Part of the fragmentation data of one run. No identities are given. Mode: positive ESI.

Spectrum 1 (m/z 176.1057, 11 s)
{176.1055, 75%}
{150.0549, 100%}
{135.0792, 65%}
{134.0730, 33%}
{116.0724, 9%}
{108.0697, 20%}
{95.0619, 23%}
{94.0541, 19%}
{88.0228, 10%}
{82.0531, 56%}

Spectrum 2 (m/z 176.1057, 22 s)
{176.1055, 65%}
{150.0549, 62%}
{135.0793, 100%}
{134.0713, 53%}
{121.1029, 10%}
{108.0696, 20%}
{95.0618, 20%}
{94.0538, 19%}
{88.0229, 28%}
{82.0540, 31%}

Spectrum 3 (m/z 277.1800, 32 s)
{256.0304, 11%}
{238.0231, 9%}
{212.0406, 9%}
{194.0300, 12%}
{182.9794, 7%}
{173.1004, 13%}
{172.0968, 100%}
{164.0343, 8%}
{116.9666, 13%}
{87.0446, 59%}

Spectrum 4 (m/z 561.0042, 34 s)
{404.9973, 36%}
{386.9872, 33%}
{267.0056, 6%}
{249.9970, 7%}
{248.9916, 100%}
{230.9812, 53%}
{223.0160, 5%}
{205.0019, 89%}
{186.9915, 72%}
{161.0137, 11%}

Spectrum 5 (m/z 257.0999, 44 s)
{257.0994, 100%}
{243.0013, 15%}
{233.0266, 8%}
{199.0121, 19%}
{171.0166, 22%}
{163.0414, 25%}
{127.0516, 9%}
{123.0149, 7%}
{105.0049, 35%}
{86.9940, 9%}

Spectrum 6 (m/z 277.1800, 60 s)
{213.9257, 2%}
{186.1146, 2%}
{173.1009, 10%}
{172.0968, 100%}
{163.0413, 14%}
{158.0830, 5%}
{149.0249, 7%}
{88.0489, 2%}
{87.0446, 63%}
{86.0614, 3%}

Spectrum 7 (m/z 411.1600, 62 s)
{411.1619, 100%}
{395.0285, 5%}
{358.1517, 4%}
{163.0400, 6%}
{87.8627, 4%}

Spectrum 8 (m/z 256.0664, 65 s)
{251.0646, 13%}
{192.0535, 15%}
{188.0493, 19%}
{187.0453, 78%}
{173.1028, 6%}
{171.0342, 13%}
{170.0382, 20%}
{169.0345, 100%}
{163.0404, 8%}
{145.0350, 26%}

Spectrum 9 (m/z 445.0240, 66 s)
{399.0269, 10%}
{359.0329, 3%}
{285.9935, 3%}
{284.9863, 19%}
{266.9800, 11%}
{198.0312, 2%}
{164.0442, 10%}
{163.0389, 100%}
{145.0300, 9%}
{135.0447, 7%}

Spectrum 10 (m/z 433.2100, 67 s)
{433.2074, 38%}
{389.1801, 9%}
{217.1076, 16%}
{173.0809, 22%}
{163.0409, 6%}
{156.0736, 8%}
{155.0703, 100%}
{129.0560, 6%}
{111.0443, 13%}
{83.0505, 7%}

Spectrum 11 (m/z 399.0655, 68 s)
{399.0661, 43%}
{284.9913, 9%}
{267.0287, 24%}
{225.0134, 84%}
{194.0829, 9%}
{163.0390, 100%}
{127.0401, 9%}
{109.0297, 8%}
{90.9780, 17%}
{85.0297, 9%}

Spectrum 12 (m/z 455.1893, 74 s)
{455.1894, 100%}
{375.9565, 2%}
{329.2523, 2%}
{237.0094, 4%}
{163.0412, 10%}
{163.0292, 2%}
{127.0372, 2%}
{115.0708, 2%}
{110.0082, 1%}

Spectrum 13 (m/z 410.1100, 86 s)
{410.1068, 100%}
{248.0569, 50%}
{243.1943, 11%}
{204.1492, 8%}
{203.0536, 13%}
{198.0050, 8%}
{94.0135, 8%}

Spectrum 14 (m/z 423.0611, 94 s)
{333.0337, 30%}
{331.0537, 8%}
{315.0217, 11%}
{257.0373, 30%}
{252.9821, 9%}
{251.9744, 7%}
{239.0265, 36%}
{186.9927, 18%}
{161.0134, 7%}
{147.0440, 100%}

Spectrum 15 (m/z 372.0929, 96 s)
{182.0447, 20%}
{177.0546, 9%}
{165.0378, 11%}
{164.0365, 100%}
{163.0390, 18%}
{147.0441, 24%}
{145.0303, 6%}
{136.0393, 18%}
{127.0406, 4%}
{109.0299, 4%}

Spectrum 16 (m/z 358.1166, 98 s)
{196.0632, 9%}
{179.0534, 12%}
{178.0499, 100%}
{165.0569, 7%}
{163.0389, 11%}
{150.0547, 18%}
{147.0441, 17%}
{123.0452, 4%}
{85.0294, 2%}

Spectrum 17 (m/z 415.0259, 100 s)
{283.0217, 7%}
{234.9827, 34%}
{225.0155, 8%}
{216.1253, 8%}
{202.1101, 6%}
{194.0831, 6%}
{163.0390, 50%}
{132.9873, 100%}
{119.0083, 31%}
{103.0143, 9%}

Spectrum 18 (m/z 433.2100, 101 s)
{433.2059, 35%}
{389.1808, 9%}
{237.1118, 14%}
{231.0109, 11%}
{217.1072, 14%}
{173.0809, 20%}
{163.0390, 42%}
{156.0759, 12%}
{155.0702, 100%}
{111.0456, 13%}

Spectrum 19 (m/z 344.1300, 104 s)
{166.0603, 7%}
{165.0547, 62%}
{164.0730, 5%}
{163.0410, 5%}
{148.0497, 10%}
{148.0404, 8%}
{147.0441, 100%}
{145.0517, 5%}
{127.0405, 4%}
{85.0289, 14%}

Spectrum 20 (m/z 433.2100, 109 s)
{433.2070, 34%}
{389.1823, 10%}
{237.1161, 14%}
{219.1015, 11%}
{217.1071, 15%}
{173.0809, 23%}
{156.0741, 13%}
{155.0703, 100%}
{111.0457, 16%}
{83.0498, 12%}

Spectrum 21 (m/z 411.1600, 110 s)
{281.0446, 30%}
{239.0329, 60%}
{231.1037, 20%}
{203.0524, 58%}
{178.0605, 6%}
{177.0546, 100%}
{163.0399, 6%}
{147.0453, 8%}
{145.0303, 26%}
{90.9782, 18%}

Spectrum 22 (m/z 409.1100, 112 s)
{248.0532, 94%}
{247.0613, 31%}
{231.1026, 7%}
{229.1205, 37%}
{203.0526, 100%}
{185.0451, 57%}
{177.0549, 80%}
{163.0405, 18%}
{147.0458, 20%}
{145.0300, 26%}

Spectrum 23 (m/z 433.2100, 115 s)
{433.2065, 35%}
{271.0600, 11%}
{237.1117, 24%}
{219.1013, 13%}
{217.1067, 16%}
{193.0861, 12%}
{173.0808, 25%}
{156.0733, 13%}
{155.0702, 100%}
{111.0455, 14%}

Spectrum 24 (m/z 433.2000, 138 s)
{389.1802, 9%}
{227.1278, 11%}
{226.0706, 10%}
{217.1066, 17%}
{209.1173, 27%}
{208.0604, 67%}
{173.0811, 20%}
{156.0759, 11%}
{155.0703, 100%}
{111.0443, 17%}

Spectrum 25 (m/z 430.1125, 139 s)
{430.1140, 11%}
{368.0765, 33%}
{329.0655, 32%}
{327.0551, 11%}
{315.0687, 19%}
{314.0656, 100%}
{299.0543, 33%}
{224.0551, 16%}
{216.1232, 16%}
{86.0607, 20%}

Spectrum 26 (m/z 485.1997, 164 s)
{485.1989, 100%}
{323.1467, 7%}
{313.0761, 1%}
{259.0823, 1%}
{254.1035, 1%}
{249.1120, 1%}
{185.0435, 1%}
{172.0992, 3%}
{84.0818, 1%}
{81.0709, 1%}

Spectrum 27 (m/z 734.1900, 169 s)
{526.0982, 85%}
{472.0872, 69%}
{413.0871, 62%}
{329.0652, 100%}
{327.0495, 51%}
{315.0490, 51%}
{299.0548, 85%}
{287.0551, 43%}
{244.0813, 65%}
{216.0868, 32%}

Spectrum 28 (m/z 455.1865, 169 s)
{455.1883, 100%}
{209.1536, 25%}
{191.1457, 4%}
{165.1276, 6%}
{151.1138, 3%}
{149.1337, 1%}
{137.0981, 4%}
{133.1023, 2%}
{127.0408, 4%}
{85.0296, 1%}

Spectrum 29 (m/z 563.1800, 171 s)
{527.1605, 48%}
{509.1458, 100%}
{447.1083, 62%}
{441.1195, 44%}
{423.1092, 78%}
{405.0967, 97%}
{379.0804, 88%}
{349.0702, 44%}
{337.0701, 91%}
{325.0710, 53%}

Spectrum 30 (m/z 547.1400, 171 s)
{529.1356, 54%}
{511.1239, 50%}
{493.1141, 54%}
{409.0904, 51%}
{379.0808, 100%}
{349.0703, 69%}
{337.0701, 67%}
{325.0712, 74%}
{307.0604, 53%}
{295.0594, 60%}

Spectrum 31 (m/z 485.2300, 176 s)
{442.2563, 39%}
{441.2467, 100%}
{403.0379, 25%}
{399.2419, 32%}
{355.9262, 8%}
{271.0446, 12%}
{254.1037, 12%}
{227.0554, 10%}
{199.1031, 7%}
{172.0990, 14%}

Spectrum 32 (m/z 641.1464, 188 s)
{641.1467, 78%}
{539.1288, 13%}
{455.1030, 14%}
{453.0775, 52%}
{437.0914, 15%}
{351.0528, 14%}
{333.0365, 36%}
{282.1827, 24%}
{281.1747, 100%}
{177.0574, 15%}

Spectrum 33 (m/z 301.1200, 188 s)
{284.1147, 18%}
{283.1075, 73%}
{256.1200, 27%}
{255.1124, 100%}
{241.0974, 74%}
{227.1229, 19%}
{226.0763, 14%}
{202.1097, 18%}
{123.1185, 22%}
{81.0713, 25%}

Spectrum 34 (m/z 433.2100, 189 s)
{433.2063, 33%}
{397.0918, 12%}
{389.1797, 11%}
{379.0797, 14%}
{329.0709, 7%}
{217.1068, 16%}
{173.0811, 21%}
{156.0739, 11%}
{155.0703, 100%}
{111.0445, 13%}

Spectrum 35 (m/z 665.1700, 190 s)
{414.0947, 15%}
{413.0869, 100%}
{396.0868, 28%}
{395.0840, 66%}
{329.0689, 17%}
{299.0549, 98%}
{287.0579, 28%}
{129.0564, 30%}
{111.0454, 14%}
{83.0505, 16%}

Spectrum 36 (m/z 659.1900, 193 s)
{498.1485, 8%}
{497.1451, 22%}
{453.0780, 5%}
{435.0752, 3%}
{333.0913, 2%}
{332.0846, 19%}
{331.0810, 100%}
{329.0656, 11%}
{316.0626, 3%}
{315.0502, 6%}

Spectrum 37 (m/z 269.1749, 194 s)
{159.1169, 47%}
{149.1326, 87%}
{121.1013, 39%}
{107.0860, 52%}
{95.0870, 34%}
{93.0704, 82%}
{91.0549, 29%}
{83.0861, 32%}
{81.0705, 100%}
{79.0549, 25%}

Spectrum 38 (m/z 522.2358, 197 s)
{238.0790, 18%}
{237.0756, 100%}
{209.0808, 14%}
{192.0789, 5%}
{191.0702, 23%}
{181.0860, 8%}
{177.0545, 18%}
{163.0775, 6%}
{149.0600, 14%}
{148.0518, 10%}

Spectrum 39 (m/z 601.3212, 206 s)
{601.3193, 100%}
{415.1022, 8%}
{397.0912, 13%}
{379.0814, 9%}
{351.0860, 4%}
{339.0551, 3%}
{323.0968, 3%}
{283.0596, 13%}
{129.0547, 6%}
{111.0457, 3%}

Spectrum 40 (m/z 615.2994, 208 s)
{615.2984, 100%}
{571.3068, 4%}
{570.2957, 23%}
{569.2923, 82%}
{471.2311, 13%}
{457.2088, 4%}
{453.0817, 5%}
{407.2432, 4%}
{339.0499, 24%}
{81.0709, 4%}

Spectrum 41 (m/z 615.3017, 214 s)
{615.2985, 100%}
{571.3143, 7%}
{570.2974, 47%}
{569.2938, 87%}
{472.2296, 12%}
{471.2189, 50%}
{457.2115, 11%}
{453.0856, 8%}
{129.0567, 7%}
{127.0405, 7%}

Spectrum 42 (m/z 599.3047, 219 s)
{599.3035, 100%}
{516.2141, 4%}
{515.2106, 10%}
{502.2390, 1%}
{501.2402, 4%}
{437.2604, 3%}
{299.0606, 1%}
{203.0555, 1%}
{85.0295, 1%}
{81.0710, 1%}

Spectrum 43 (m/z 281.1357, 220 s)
{192.1396, 65%}
{186.1155, 100%}
{172.0981, 41%}
{147.1187, 24%}
{123.1182, 38%}
{107.0867, 29%}
{101.0608, 50%}
{93.0711, 26%}
{87.0453, 45%}
{81.0711, 30%}

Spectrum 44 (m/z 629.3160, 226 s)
{629.3137, 100%}
{584.3230, 11%}
{583.3196, 17%}
{583.2340, 3%}
{369.2236, 3%}
{331.0873, 6%}
{138.1828, 2%}
{84.9797, 3%}

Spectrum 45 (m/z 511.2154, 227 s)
{511.2148, 100%}
{467.2310, 10%}
{466.2199, 11%}
{465.2089, 40%}
{147.1185, 4%}
{131.0869, 3%}
{93.0712, 4%}
{91.0553, 4%}
{85.0297, 8%}
{81.0711, 4%}

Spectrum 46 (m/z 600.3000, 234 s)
{454.2451, 34%}
{453.2416, 100%}
{385.1751, 15%}
{384.1708, 31%}
{368.2254, 11%}
{350.2155, 12%}
{282.1519, 38%}
{275.2006, 11%}
{270.1028, 18%}
{168.0865, 12%}

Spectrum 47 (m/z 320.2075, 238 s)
{237.0541, 19%}
{202.1107, 98%}
{143.0957, 21%}
{123.1186, 100%}
{104.0492, 22%}
{87.0454, 35%}
{81.0710, 28%}

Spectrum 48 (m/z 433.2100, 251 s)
{433.2068, 31%}
{389.1811, 10%}
{217.1072, 14%}
{173.0810, 18%}
{156.0760, 11%}
{155.0703, 100%}
{129.0563, 5%}
{127.0771, 4%}
{111.0444, 11%}
{83.0506, 5%}

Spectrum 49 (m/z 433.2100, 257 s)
{433.2068, 36%}
{389.1803, 9%}
{217.1068, 18%}
{173.0833, 23%}
{156.0758, 9%}
{155.0701, 100%}
{129.0563, 7%}
{127.0769, 5%}
{111.0443, 16%}
{83.0505, 9%}

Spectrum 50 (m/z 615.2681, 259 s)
{570.2786, 29%}
{569.2619, 74%}
{351.1851, 63%}
{334.1835, 34%}
{333.1727, 100%}
{315.1682, 35%}
{293.0545, 67%}
{199.0298, 16%}
{177.0095, 26%}
{149.0142, 29%}

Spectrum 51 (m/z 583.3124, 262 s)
{583.3092, 100%}
{499.2148, 11%}
{421.2642, 5%}
{371.2249, 6%}
{331.1403, 4%}
{216.1232, 29%}
{202.1104, 6%}
{159.0654, 8%}
{123.1172, 11%}
{81.0713, 5%}

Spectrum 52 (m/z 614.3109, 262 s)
{569.2735, 22%}
{468.2715, 34%}
{467.2570, 100%}
{399.1953, 10%}
{398.1949, 37%}
{351.1878, 10%}
{333.1808, 29%}
{296.1683, 50%}
{275.2040, 8%}
{270.1064, 16%}

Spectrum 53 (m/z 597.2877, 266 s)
{597.2877, 69%}
{554.3112, 7%}
{553.2925, 15%}
{552.2864, 37%}
{551.2822, 100%}
{482.2202, 6%}
{454.2177, 3%}
{453.2102, 14%}
{331.1009, 10%}
{203.0556, 6%}

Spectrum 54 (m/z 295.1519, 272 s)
{277.1448, 13%}
{250.9387, 62%}
{232.9279, 62%}
{202.1101, 14%}
{172.0981, 29%}
{135.0814, 15%}
{133.0649, 100%}
{107.0869, 16%}
{90.9780, 32%}
{87.0452, 18%}

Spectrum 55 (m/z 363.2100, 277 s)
{363.2140, 100%}
{276.2081, 14%}
{275.2003, 90%}
{173.1195, 30%}
{147.1183, 17%}
{133.1027, 19%}
{123.1184, 13%}
{119.0871, 15%}
{109.1028, 15%}
{81.0713, 28%}

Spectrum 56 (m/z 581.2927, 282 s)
{581.2917, 100%}
{535.2966, 15%}
{498.6882, 4%}
{422.1106, 4%}
{333.7936, 4%}
{219.1342, 3%}
{213.0412, 4%}

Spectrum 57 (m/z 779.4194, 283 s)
{779.4169, 100%}
{750.8975, 3%}
{553.2990, 3%}
{551.2816, 15%}
{501.2210, 3%}
{470.2124, 5%}
{469.2063, 15%}
{184.0733, 51%}
{146.9828, 4%}
{86.0978, 3%}

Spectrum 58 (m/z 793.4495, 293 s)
{439.1995, 3%}
{438.1967, 31%}
{437.1933, 100%}
{437.1357, 4%}
{380.2485, 4%}
{379.2453, 13%}
{135.0804, 2%}

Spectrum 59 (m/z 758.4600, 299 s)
{543.3673, 6%}
{333.2426, 7%}
{285.1694, 6%}
{259.2054, 8%}
{211.1326, 6%}
{193.1225, 7%}
{185.0769, 11%}
{184.0733, 100%}
{147.1188, 6%}
{86.0970, 10%}

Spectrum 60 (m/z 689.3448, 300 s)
{689.3498, 100%}
{575.5114, 7%}
{574.4995, 3%}
{466.2228, 8%}
{465.2097, 36%}
{147.1189, 5%}
{121.1022, 3%}
{95.0870, 7%}
{93.0713, 5%}
{81.0711, 3%}

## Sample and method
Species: Zea mays
Mass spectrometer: Q-Exactive
Health: healthy
Method: Q-Exactive LC-MS/MS
Project: 3D-Maize I
